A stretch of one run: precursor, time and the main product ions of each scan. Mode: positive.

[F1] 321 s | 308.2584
top (> 50 %): 291.1935 / 273.1849 / 237.2107 / 225.0949 / 111.0463 / 284.9267 / 220.0620 / 114.0919 / 248.9189 / 155.1376.

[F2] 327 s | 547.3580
top (> 50 %): 545.3495 / 125.0959 / 185.1189 / 248.1823. high (20–50 %): 93.0698 / 364.2060 / 501.1834 / 277.2180 / 431.2668 / 519.8091.

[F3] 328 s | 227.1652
top (> 50 %): 158.9641. high (20–50 %): 90.9793 / 192.1740 / 184.0979 / 111.0463 / 211.1045 / 126.0717 / 181.1215.

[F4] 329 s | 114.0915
top (> 50 %): 114.0916. mid (5–20 %): 96.0833.

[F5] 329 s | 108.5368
top (> 50 %): 98.5094. high (20–50 %): 89.5063.

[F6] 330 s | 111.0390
top (> 50 %): 88.0229. high (20–50 %): 100.0320 / 87.0020 / 98.0280 / 96.0132 / 87.9111 / 76.9628 / 90.9452.

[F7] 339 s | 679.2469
top (> 50 %): 373.2258 / 375.2332 / 365.1362 / 431.9109 / 311.1336 / 353.2085 / 623.3787 / 532.3246. high (20–50 %): 414.2881 / 105.0970.

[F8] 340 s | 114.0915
top (> 50 %): 114.0911. high (20–50 %): 109.4827.

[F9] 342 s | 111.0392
top (> 50 %): 88.0220 / 91.0285 / 99.0125. high (20–50 %): 106.0201 / 87.0056 / 97.0309 / 96.0082.

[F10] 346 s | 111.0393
top (> 50 %): 97.0287 / 89.0011 / 97.0131. high (20–50 %): 97.0660. mid (5–20 %): 88.0248 / 109.0153.

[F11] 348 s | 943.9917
top (> 50 %): 943.9857. mid (5–20 %): 303.1027 / 262.1146 / 349.9544 / 394.8290 / 665.3168 / 151.1057 / 382.2006 / 900.3815 / 650.2459.

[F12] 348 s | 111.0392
top (> 50 %): 96.0073 / 97.0287 / 92.9869 / 74.9719.

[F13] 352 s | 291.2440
top (> 50 %): 291.2438. high (20–50 %): 231.2095 / 281.1671 / 107.0929 / 141.0991 / 245.2283 / 135.1149 / 161.1343 / 231.0146 / 232.2096.

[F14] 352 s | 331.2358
top (> 50 %): 149.0613 / 271.2026. high (20–50 %): 105.0358 / 121.1038 / 295.1947 / 91.0456 / 205.1279 / 165.1691 / 150.0665 / 149.1012.

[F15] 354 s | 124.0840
top (> 50 %): 100.0310. high (20–50 %): 108.0625 / 124.0823 / 88.0248. low (≤ 5 %): 120.1236.

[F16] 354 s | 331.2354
top (> 50 %): 149.0604 / 237.1891. high (20–50 %): 272.2064 / 207.0830 / 271.2040 / 198.1222 / 297.2374 / 314.3671 / 82.9486 / 277.2576.

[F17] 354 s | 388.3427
top (> 50 %): 269.2538. high (20–50 %): 270.2617 / 388.3383 / 355.2776 / 385.3590 / 342.2106 / 245.1973 / 377.2654 / 208.9265 / 344.3210.

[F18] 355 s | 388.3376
top (> 50 %): 269.2477. high (20–50 %): 372.2010 / 101.0605 / 165.0950 / 377.2575 / 295.2391 / 268.1480 / 163.0731 / 163.1264 / 117.0775.

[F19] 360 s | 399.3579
top (> 50 %): 296.2940 / 399.3532 / 349.1665. high (20–50 %): 167.1088 / 125.0981 / 277.1881 / 189.1080 / 115.0920 / 361.2566 / 130.9573.

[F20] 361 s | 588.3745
top (> 50 %): 539.2825 / 496.2160 / 235.1454 / 213.1139 / 120.9880 / 140.0693 / 171.1159 / 109.1025 / 165.1258 / 168.0637.

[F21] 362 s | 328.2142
top (> 50 %): 231.2337 / 223.0654 / 248.2592 / 147.1151. high (20–50 %): 223.1189 / 249.2600 / 195.1230 / 293.2752 / 192.9464 / 326.2751.

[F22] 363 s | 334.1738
top (> 50 %): 253.2150 / 150.0647 / 123.1161. high (20–50 %): 254.2159 / 317.1757 / 289.1771 / 96.0853 / 149.0607 / 267.1563 / 298.1294.

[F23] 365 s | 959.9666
top (> 50 %): 413.2125 / 959.9681 / 605.1055 / 265.1034 / 757.0416 / 283.1575 / 391.1051. high (20–50 %): 391.3843 / 909.7471 / 826.9276.

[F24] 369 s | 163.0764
top (> 50 %): 163.0734. high (20–50 %): 105.0322 / 107.0893 / 145.0655. mid (5–20 %): 99.0443 / 143.9948.

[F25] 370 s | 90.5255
top (> 50 %): 88.0220 / 79.0168. mid (5–20 %): 82.3396.

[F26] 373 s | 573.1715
top (> 50 %): 573.1684. high (20–50 %): 256.1178 / 381.0937 / 527.2456. mid (5–20 %): 271.1709 / 261.2206 / 571.4254 / 175.1491 / 233.0829 / 420.9015.

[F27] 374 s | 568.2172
top (> 50 %): 149.0597. high (20–50 %): 193.0926 / 365.1393 / 501.0897 / 381.2722 / 169.0805 / 273.9704 / 194.0884 / 317.2285 / 471.3470.

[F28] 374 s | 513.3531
top (> 50 %): 430.3258 / 241.1796 / 248.2166 / 175.1517 / 460.3119 / 182.1180 / 365.1397 / 479.3304 / 392.3483 / 415.2758.

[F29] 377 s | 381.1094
top (> 50 %): 381.1132. high (20–50 %): 368.6888 / 363.3138 / 175.1098 / 364.2212 / 312.2173 / 327.2272 / 115.1113 / 231.1689 / 94.0693.

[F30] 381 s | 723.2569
top (> 50 %): 381.1075. high (20–50 %): 382.1125 / 365.1328 / 265.1520 / 193.1232 / 161.1395 / 179.0673 / 195.0813 / 327.7345 / 709.4251.

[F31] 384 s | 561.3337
top (> 50 %): 561.3414 / 245.1009 / 142.0975 / 288.9269 / 465.3814 / 289.1331 / 333.2457 / 345.2114. high (20–50 %): 171.1028 / 389.0871.

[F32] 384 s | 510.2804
top (> 50 %): 429.3175. mid (5–20 %): 430.3237 / 169.1297 / 232.8191 / 150.1323 / 113.0580 / 133.0655 / 207.1345 / 507.5004 / 234.1922.

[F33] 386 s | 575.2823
top (> 50 %): 575.2839. high (20–50 %): 133.0861 / 572.8377. mid (5–20 %): 237.0788 / 371.1652 / 456.9998 / 207.1144 / 302.1794 / 265.0936 / 514.0778.

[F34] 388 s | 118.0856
top (> 50 %): 118.0855. mid (5–20 %): 118.5231 / 117.8984.

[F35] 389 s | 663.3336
top (> 50 %): 663.3391. mid (5–20 %): 177.1306 / 177.1121 / 585.1696 / 365.1400 / 297.2410 / 287.1422 / 139.0805 / 267.1206 / 173.0927.

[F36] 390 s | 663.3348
top (> 50 %): 663.3377. high (20–50 %): 543.3906. mid (5–20 %): 661.4722 / 271.1778 / 205.0940 / 544.3820 / 155.1005 / 637.1635 / 648.5039 / 397.1832.

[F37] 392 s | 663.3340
top (> 50 %): 663.3384. high (20–50 %): 543.3874 / 121.1017. mid (5–20 %): 483.3672 / 619.6028 / 562.3903 / 636.8523 / 99.0424 / 384.2089 / 301.1852.

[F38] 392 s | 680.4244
top (> 50 %): 600.4654 / 601.4740. high (20–50 %): 192.0198 / 583.4302 / 257.2424 / 116.0774 / 441.1484 / 123.1161 / 677.3494 / 162.0443.

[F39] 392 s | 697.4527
top (> 50 %): 601.4893 / 600.4688 / 301.2128 / 695.4423. high (20–50 %): 117.0927 / 622.4315 / 323.2050 / 487.1269 / 226.9467 / 101.0726.

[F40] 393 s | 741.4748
top (> 50 %): 644.4943 / 645.4940. high (20–50 %): 451.1374 / 133.0862 / 463.2941 / 115.1113 / 369.2388 / 83.0809 / 645.6061 / 698.0500.

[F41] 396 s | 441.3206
top (> 50 %): 441.3172. mid (5–20 %): 377.3237 / 439.2888 / 133.0895 / 173.0702 / 374.9834 / 289.6947 / 424.3225 / 291.1921 / 109.0278.

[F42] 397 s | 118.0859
top (> 50 %): 118.0863. mid (5–20 %): 118.0433 / 118.1513.

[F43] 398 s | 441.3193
top (> 50 %): 441.3213 / 221.1645 / 201.0460 / 381.2790 / 381.2417 / 81.0675 / 183.0772 / 399.1786. high (20–50 %): 207.1776 / 421.3304.

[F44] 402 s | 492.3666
top (> 50 %): 490.8195 / 153.2000 / 310.9122 / 186.9928 / 486.3332 / 134.0926 / 341.2775 / 165.0952. high (20–50 %): 113.1342 / 483.8531.

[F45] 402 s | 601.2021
top (> 50 %): 601.2033. mid (5–20 %): 149.0671 / 479.1593 / 209.1538 / 341.1012 / 386.2653 / 177.1095 / 213.2300 / 381.0968 / 221.1398.

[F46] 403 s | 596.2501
top (> 50 %): 149.0585 / 163.0773 / 221.1207 / 105.0365 / 369.1321 / 593.4121 / 279.0913 / 163.1241 / 222.1193. high (20–50 %): 194.0902.

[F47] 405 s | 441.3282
top (> 50 %): 340.2054 / 432.8119 / 435.2873 / 351.2027 / 433.3054 / 97.1052. high (20–50 %): 140.0696 / 80.0557 / 152.1119 / 348.7152.

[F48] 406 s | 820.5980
top (> 50 %): 820.5953. high (20–50 %): 133.0866. mid (5–20 %): 177.1123 / 169.1988 / 213.2233 / 477.9959 / 775.9973 / 134.0880 / 803.5723 / 178.1137.

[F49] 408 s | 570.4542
top (> 50 %): 570.4579 / 221.1426. high (20–50 %): 133.0877 / 505.2863 / 553.4268 / 263.2456 / 296.1453 / 141.1631 / 526.3427 / 140.0693.

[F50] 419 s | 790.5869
top (> 50 %): 790.5868. high (20–50 %): 177.1138. mid (5–20 %): 774.5523 / 428.2052 / 183.2090 / 773.5464 / 135.0981 / 175.0941 / 378.8311 / 182.1987.

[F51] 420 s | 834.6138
top (> 50 %): 133.0856 / 834.6140. high (20–50 %): 242.9150 / 177.1118 / 440.9065 / 495.3310 / 499.1610 / 368.2465 / 233.2199 / 339.1728.

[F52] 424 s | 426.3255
top (> 50 %): 133.0870 / 271.2597 / 221.1369 / 318.1947 / 417.8108 / 426.3192 / 347.3106 / 311.2954 / 99.1295 / 188.0981.

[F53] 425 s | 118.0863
top (> 50 %): 118.0853.

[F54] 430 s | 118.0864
top (> 50 %): 118.0877. high (20–50 %): 91.0571 / 99.0780.

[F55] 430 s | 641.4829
top (> 50 %): 641.4922 / 133.0852. high (20–50 %): 177.1107 / 183.2198 / 483.1951 / 369.2009 / 459.2981 / 440.3181 / 222.1505 / 239.1436.

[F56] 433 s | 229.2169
top (> 50 %): 229.2184. high (20–50 %): 103.0751 / 86.1013 / 89.0612 / 188.1199 / 93.0694 / 209.1940. mid (5–20 %): 131.1073 / 109.1004. low (≤ 5 %): 152.9000.

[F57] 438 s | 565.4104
top (> 50 %): 556.9006 / 133.0875. high (20–50 %): 177.1387 / 155.1797 / 124.0798 / 450.2851 / 210.1180 / 83.0538 / 102.0664 / 231.1026.

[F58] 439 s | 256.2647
top (> 50 %): 256.2667. high (20–50 %): 227.0288 / 240.1437 / 191.9950. mid (5–20 %): 81.0675 / 133.0862.

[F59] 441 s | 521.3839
top (> 50 %): 512.8671 / 166.0894. high (20–50 %): 188.1013 / 141.1630 / 252.1630 / 496.9823 / 350.7844 / 133.0872 / 125.0826 / 241.0501.

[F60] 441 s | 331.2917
top (> 50 %): 313.2835 / 149.0564 / 105.0359 / 159.1095 / 207.1231 / 209.1249. high (20–50 %): 247.8881 / 251.1885 / 297.1621 / 249.2263.

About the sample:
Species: Homo sapiens
Mass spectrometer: maXis
This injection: material: skin swab, Arm; clinical group: healthy; method: C18 positive ESI, maXis Q-TOF; treatment: personal products resumed; time: week 8
Dataset: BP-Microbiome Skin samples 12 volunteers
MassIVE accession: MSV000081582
